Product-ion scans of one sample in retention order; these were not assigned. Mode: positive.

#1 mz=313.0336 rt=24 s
187.003:100 214.998:84 84.960:54 205.014:52 248.901:23 196.987:18 266.912:15 233.008:15 313.034:12 192.911:11 102.971:11 255.030:10 168.993:10 285.040:10 267.029:9 220.906:7 128.986:7 173.012:6 238.916:6 189.007:6 219.018:6 174.900:6 117.055:6 201.008:5 241.012:5 120.981:4 199.020:4 237.018:4

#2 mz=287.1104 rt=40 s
287.110:100 229.069:22 141.052:16

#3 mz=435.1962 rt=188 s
435.198:100 187.058:44 289.142:10 271.129:6 86.097:5 391.209:5 174.091:4 355.731:4 185.043:4 174.803:4 401.248:4 111.000:4 119.954:3

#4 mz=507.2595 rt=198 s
187.058:100 507.258:84 255.135:17 343.188:13 434.226:12 361.198:9 271.166:6 270.160:6 169.047:6 239.141:5 377.137:5 113.021:5 469.064:4 308.086:4 297.316:3 145.101:3 355.094:3 143.086:3 75.045:3

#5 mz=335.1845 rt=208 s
335.183:100 303.157:80 271.131:12 281.985:3 121.102:3 175.112:3 131.086:3 165.092:3 157.102:3 170.120:3 107.085:2 157.142:2 105.070:2

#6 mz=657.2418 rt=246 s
301.148:100 329.143:63 463.201:49 287.132:38 319.158:30 201.007:28 347.154:26 449.184:25 261.029:23 219.018:21 431.175:21 247.012:19 491.195:17 182.996:15 305.144:12 265.024:12 237.029:10 170.996:8 98.975:8 359.152:6 110.975:5 158.997:5 301.113:5 283.140:5 213.007:4 161.013:4 189.007:4 313.149:4

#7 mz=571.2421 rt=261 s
289.148:100 293.054:76 525.237:69 307.159:58 158.997:57 177.007:48 275.044:40 199.028:28 349.168:27 98.975:25 131.002:22 149.012:21 112.991:16 311.066:14 185.012:14 219.018:13 173.012:13 116.986:12 215.024:11 191.023:11 217.038:9 237.029:9 289.178:9 233.033:8 203.022:7 316.070:7 189.007:7 474.318:6

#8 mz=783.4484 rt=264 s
783.444:100 637.388:17 619.374:16 621.390:13 91.905:4 187.058:4 585.473:2 445.670:2 132.828:2 341.006:2 170.943:2

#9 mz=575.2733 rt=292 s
311.189:100 529.269:99 293.055:72 158.997:69 177.007:52 353.200:38 275.044:36 293.179:32 199.028:31 98.975:26 131.002:25 112.991:18 149.012:18 219.018:17 185.012:14 237.028:12 217.039:12 173.012:12 191.023:11 329.200:11 311.065:11 116.986:11 473.243:10 203.023:10 170.996:9 367.216:8 215.023:7 379.216:7

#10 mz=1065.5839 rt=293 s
529.269:100 311.189:67 293.055:40 158.997:31 353.200:27 177.007:26 275.043:21 293.178:20 765.481:13 98.975:12 199.029:10 173.012:10 513.306:9 149.012:9 217.039:9 311.065:9 131.002:8 575.272:8 219.018:7 189.007:6 335.189:6 473.242:6 367.217:6 329.202:6 325.205:5 1057.300:5 203.023:5 237.030:5

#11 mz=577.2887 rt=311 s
158.997:100 531.284:93 313.205:93 293.055:92 177.007:63 331.216:54 275.044:42 355.216:41 98.975:39 131.002:35 199.028:34 112.991:25 219.018:24 149.012:24 237.028:20 173.012:18 116.986:16 311.065:16 295.193:15 185.012:15 475.258:13 217.039:13 373.226:13 203.023:12 215.023:11 170.997:10 191.023:10 143.002:9

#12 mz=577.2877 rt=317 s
531.284:100 313.205:79 158.997:79 293.055:73 177.007:56 331.216:38 275.044:37 355.216:34 199.028:32 98.975:28 131.002:27 219.018:20 149.012:19 173.012:18 112.991:17 311.065:15 116.986:14 185.013:13 237.029:12 475.258:12 295.194:12 203.023:11 217.039:11 191.023:9 215.022:8 369.230:7 170.997:7 143.002:7

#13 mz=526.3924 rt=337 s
428.425:100 446.436:82 526.393:25

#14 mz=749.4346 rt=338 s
749.435:100 507.322:22 717.410:19 209.078:4 91.905:3 490.295:3 591.339:3 489.284:2 550.341:2 478.095:2 136.074:2 273.072:2 418.985:2 175.973:2 202.798:1

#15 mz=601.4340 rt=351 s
555.430:100 553.415:25 327.220:23 339.221:19 325.205:16 601.436:11 535.402:10 537.419:10 337.204:8 343.217:7 497.345:6 517.391:6 311.190:5 381.266:5 393.270:4 355.215:4 313.204:4 353.239:4 341.237:3 357.233:3 379.253:3 363.260:3 327.184:3 345.233:3 519.412:3 355.253:3 309.209:2

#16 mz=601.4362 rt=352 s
555.430:100 327.222:24 553.414:24 339.221:20 325.205:13 601.440:11 535.401:11 537.418:8 393.268:6 337.205:6 343.217:6 517.394:5 355.215:5 311.189:5 355.255:4 519.407:4 497.352:4 357.232:3 313.206:3 397.263:3 363.259:2 379.254:2 345.233:2 533.394:2 119.086:2 337.241:2

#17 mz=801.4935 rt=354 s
801.492:100 187.058:73 164.081:23 169.048:14 113.021:10 91.902:9 655.428:7 165.090:7 266.856:5

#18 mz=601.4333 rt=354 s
555.430:100 553.411:27 327.222:22 339.220:16 325.205:16 601.438:13 311.193:7 393.268:7 537.419:7 165.911:7 535.400:6 517.389:6 299.188:6 222.191:5 233.104:5 379.374:4 123.088:4 87.123:4

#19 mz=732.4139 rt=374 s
669.418:100 497.309:45 627.368:34 569.328:23 343.138:11 413.177:9 151.144:8 495.290:7 541.889:7 265.312:7 91.111:6 83.925:5 85.029:5

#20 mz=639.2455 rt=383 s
552.237:100 639.246:67 493.224:29 611.252:23 503.209:14 565.211:6 537.216:6 579.225:6 524.242:5 567.259:5 465.231:4 91.903:3 535.229:3 551.232:2 505.195:2 174.795:2 316.967:2 451.211:2 188.021:2 346.803:2

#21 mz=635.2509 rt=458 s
548.243:100 635.252:84 499.212:45 503.241:27 500.220:26 504.254:16 533.219:10 226.952:9 489.219:7 90.977:7 444.226:7 485.203:6 371.264:6 488.225:6 563.437:5 227.915:5

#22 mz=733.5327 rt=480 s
733.533:100 378.262:13 660.517:11 337.399:3 731.014:3 232.896:3 133.025:3 541.109:3 185.212:3 94.009:3 356.730:2 83.087:2 76.901:2

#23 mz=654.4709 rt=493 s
244.079:100 654.471:98 226.069:20 172.943:5 91.903:5 124.037:4 311.939:3 300.796:3 195.960:3 359.825:3 549.699:3 130.886:2 89.868:2

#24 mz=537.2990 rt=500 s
142.939:100 282.279:21 91.904:11 489.816:6 275.260:6 121.102:6 129.997:5

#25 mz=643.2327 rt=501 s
625.223:100 643.234:89 565.198:30 519.195:27 593.193:23 549.206:15 537.205:11 483.218:11 493.178:9 575.189:7 583.899:5 389.007:5 229.243:5 555.207:5 368.129:5 628.471:5 79.982:4 341.180:4 80.954:4

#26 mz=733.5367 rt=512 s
733.533:100 378.263:15 660.519:11 610.129:6 193.083:5 340.800:5 653.969:5 546.622:5 520.334:5 191.213:5 616.990:5 167.165:5 162.963:4

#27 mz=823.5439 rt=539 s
823.544:100 369.128:18 551.330:17 493.324:5 91.907:3 533.318:3 375.261:2 633.106:2 91.902:2 272.100:2 482.353:2 206.223:2 540.621:2 107.015:2 134.898:2

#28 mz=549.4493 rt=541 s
549.450:100 505.424:10 435.255:4 521.291:2 508.544:2 447.222:2 433.198:2 258.969:1

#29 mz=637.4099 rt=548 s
637.409:100 334.243:11 379.190:11 352.252:10 395.184:9 303.190:6 182.970:4 620.494:3 124.007:3 264.269:2 91.903:2 332.266:2 91.908:1

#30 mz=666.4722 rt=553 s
568.507:100 648.464:27 380.223:22 308.257:19 311.295:10 259.242:8 276.269:7 414.230:5 300.264:4 584.502:4 598.432:4 566.487:3 317.248:3 342.277:3 91.903:3 539.170:3 329.061:3 134.986:3 320.365:2

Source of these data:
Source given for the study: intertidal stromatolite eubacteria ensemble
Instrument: Q Exactive
Preparation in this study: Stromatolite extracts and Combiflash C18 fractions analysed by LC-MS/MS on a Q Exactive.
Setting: intertidal pool
Study: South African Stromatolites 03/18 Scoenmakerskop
